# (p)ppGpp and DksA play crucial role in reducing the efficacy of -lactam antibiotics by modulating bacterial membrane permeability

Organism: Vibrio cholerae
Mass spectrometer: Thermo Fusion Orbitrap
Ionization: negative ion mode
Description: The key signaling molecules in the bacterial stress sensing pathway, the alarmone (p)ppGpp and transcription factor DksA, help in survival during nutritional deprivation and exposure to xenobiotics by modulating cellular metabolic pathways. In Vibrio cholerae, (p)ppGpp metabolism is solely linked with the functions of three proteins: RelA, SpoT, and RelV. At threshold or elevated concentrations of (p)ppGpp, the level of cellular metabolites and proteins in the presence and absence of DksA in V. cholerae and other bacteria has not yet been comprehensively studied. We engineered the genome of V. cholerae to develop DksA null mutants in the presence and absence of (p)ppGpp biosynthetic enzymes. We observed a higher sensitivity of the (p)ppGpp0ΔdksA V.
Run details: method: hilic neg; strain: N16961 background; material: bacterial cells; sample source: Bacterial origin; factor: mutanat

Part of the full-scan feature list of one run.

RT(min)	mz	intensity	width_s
5.49	237.0915	3.2e4	7
5.49	146.0821	2.3e4	16
5.49	415.2201	1.4e4	11
5.49	280.8117	1.1e4	23
5.49	500.6578	1.0e4	14
5.49	282.8089	9.2e3	34
5.49	117.0555	9.2e3	108
5.49	499.6498	8.4e3	11
5.49	367.1056	8.2e3	11
5.49	657.7104	7.7e3	11
5.49	261.9788	7.7e3	20
5.49	356.7416	6.9e3	16
5.49	125.0242	6.6e3	18
5.49	686.1416	5.4e3	14
5.49	206.8791	5.4e3	18
5.52	477.1728	6.0e4	11
5.52	87.0086	5.7e4	34
5.52	256.7672	5.6e4	7
5.52	182.8345	4.9e4	9
5.52	316.7230	4.6e4	7
5.52	184.8315	4.6e4	9
5.52	112.8959	4.2e4	7
5.52	260.7614	3.8e4	9
5.52	216.0514	3.7e4	9
5.52	318.7201	3.5e4	7
5.52	222.9681	3.2e4	7
5.52	158.8466	2.9e4	9
5.52	135.8946	2.8e4	7
5.52	196.0727	2.7e4	7
5.52	408.6267	2.5e4	7
5.52	314.7259	2.5e4	7
5.52	257.8193	2.4e4	9
5.52	406.6297	2.2e4	9
5.52	242.7903	2.2e4	12
5.52	336.6916	2.2e4	7
5.52	240.7932	2.2e4	7
5.52	153.0668	2.0e4	12
5.52	163.0399	1.9e4	16
5.52	392.6529	1.9e4	7
5.52	186.8285	1.7e4	7
5.52	213.0173	1.7e4	23
5.52	410.6241	1.6e4	9
5.52	300.7490	1.6e4	7
5.52	390.6556	1.6e4	9
5.52	112.8970	1.6e4	7
5.52	244.7876	1.3e4	7
5.52	320.7173	1.3e4	9
5.52	166.8331	1.3e4	9
5.52	176.8433	1.1e4	7
5.52	362.8981	1.0e4	11
5.52	364.8952	9.6e3	16
5.52	166.8605	9.3e3	14
5.52	260.9804	9.0e3	14
5.52	258.9824	8.4e3	16
5.52	168.8575	8.4e3	27
5.52	288.9656	7.3e3	12
5.52	80.9747	6.8e3	55
5.52	147.0298	6.4e3	16
5.52	290.9626	5.4e3	7
5.55	225.0617	3.6e4	18
5.55	131.0348	2.6e4	28
5.55	125.0355	7.4e3	101
5.55	222.0619	6.8e3	14
5.55	306.8535	6.8e3	27
5.55	401.8645	6.6e3	11
5.55	213.1497	5.8e3	71
5.58	253.9993	4.9e4	12
5.58	360.1302	3.8e4	7
5.58	278.0438	3.2e4	9
5.58	255.9964	1.9e4	12
5.58	213.1245	1.7e4	34
5.58	359.1197	1.7e4	16
5.58	327.9319	1.2e4	12
5.58	329.9290	1.1e4	11
5.58	337.0545	1.0e4	12
5.58	238.0254	1.0e4	14
5.58	134.0280	9.1e3	12
5.58	264.0282	8.8e3	11
5.58	218.0225	8.8e3	11
5.58	102.0276	8.6e3	23
5.58	403.8618	7.7e3	11
5.58	124.0402	7.4e3	48
5.58	127.0147	6.3e3	55
5.58	328.9006	6.1e3	18
5.58	262.0699	5.8e3	9
5.61	141.0556	4.9e4	12
5.61	97.0657	3.8e4	9
5.61	242.1512	1.4e4	7
5.61	254.9680	9.3e3	41
5.61	284.1617	8.7e3	37
5.61	570.3148	8.0e3	27
5.61	240.9524	7.8e3	35
5.61	296.9342	7.5e3	9
5.61	266.1512	7.0e3	12
5.61	338.9295	6.0e3	32
5.64	318.9759	6.1e4	11
5.64	212.0331	3.5e4	12
5.64	203.1038	2.4e4	9
5.64	343.0204	2.2e4	11
5.64	320.9732	2.2e4	11
5.64	198.0174	1.2e4	11
5.64	187.9886	1.2e4	11
5.64	327.0464	1.1e4	7
5.64	663.3032	1.1e4	23
5.64	416.9530	9.3e3	9
5.64	196.0591	9.2e3	9
5.64	122.0327	7.6e3	52
5.64	219.0987	7.5e3	9
5.64	452.8642	7.2e3	7
5.64	378.9318	6.6e3	9
5.64	238.9941	6.5e3	35
5.64	153.0304	5.8e3	41
5.64	360.8227	5.3e3	21
5.64	293.1145	4.9e3	11
5.67	261.0552	4.2e4	9
5.67	203.0231	1.1e4	48
5.67	540.7736	9.1e3	7
5.67	376.9345	8.9e3	7
5.67	526.7970	8.5e3	9
5.67	151.0399	7.7e3	52
5.67	684.3938	7.6e3	12
5.67	473.2183	7.4e3	78
5.67	516.2679	7.4e3	21
5.67	241.1810	5.0e3	57
5.67	123.0086	5.0e3	25
5.69	98.9667	5.1e4	21
5.69	279.0391	4.4e4	9
5.69	136.8916	4.3e4	18
5.69	201.8020	3.4e4	9
5.69	256.0595	2.6e4	7
5.69	330.6999	2.0e4	12
5.69	274.0935	1.6e4	7
5.69	193.8156	1.6e4	11
5.69	135.8947	1.4e4	20
5.69	255.8222	1.3e4	5
5.69	168.9141	1.1e4	20
5.69	472.2417	1.0e4	23
5.69	384.9270	7.0e3	20
5.69	164.0352	6.8e3	48
5.69	464.5879	6.7e3	9
5.69	152.9365	6.7e3	7
5.69	484.5570	6.7e3	7
5.69	170.9111	6.6e3	44
5.69	372.6897	6.6e3	27
5.69	220.9960	6.3e3	41
5.69	466.5856	5.7e3	9
5.69	136.0403	5.4e3	21
5.69	169.0869	5.2e3	57
5.69	137.8918	5.0e3	16
5.72	234.9759	3.2e4	46
5.72	236.9714	1.2e4	44
5.72	556.7880	1.2e4	9
5.72	96.9220	1.1e4	14
5.72	194.9557	8.5e3	28
5.72	446.6224	7.1e3	11
5.72	221.8525	7.0e3	9
5.72	375.2486	6.6e3	73
5.72	137.9178	6.3e3	16
5.72	312.9916	6.2e3	20
5.72	214.9600	6.2e3	18
5.72	296.7598	6.0e3	18
5.72	132.9000	5.7e3	14
5.72	121.9438	5.3e3	16
5.75	188.9362	3.8e4	12
5.75	231.0148	2.7e4	7
5.75	434.2663	2.6e4	151
5.75	142.0201	2.3e4	43
5.75	310.9943	2.0e4	18
5.75	172.9622	1.9e4	11
5.75	119.9468	1.8e4	16
5.75	298.7570	8.7e3	20
5.75	629.3159	8.0e3	11
5.75	226.8922	7.5e3	11
5.75	173.0931	6.5e3	25
5.75	447.1922	6.4e3	9
5.75	295.0204	6.3e3	12
5.75	173.1183	6.0e3	59
5.75	222.8271	5.2e3	20
5.75	386.6663	5.0e3	7
5.75	324.8694	4.8e3	11
5.78	116.9723	4.2e4	41
5.78	115.0399	3.8e4	87
5.78	157.0869	3.2e4	131
5.78	269.2124	2.5e4	68
5.78	192.9586	2.0e4	46
5.78	174.9924	1.3e4	34
5.78	238.8011	9.4e3	21
5.78	112.0232	8.1e3	78
5.78	335.0388	8.0e3	16
5.78	227.9369	8.0e3	9
5.78	431.2150	7.8e3	9
5.78	175.0724	7.7e3	12
5.78	275.0542	7.6e3	9
5.78	176.9810	7.1e3	28
5.78	256.9029	6.2e3	16
5.78	322.8014	6.0e3	16
5.78	264.8429	5.9e3	18
5.78	224.8242	5.7e3	20
5.78	472.6065	5.2e3	11
5.78	134.9255	5.0e3	12
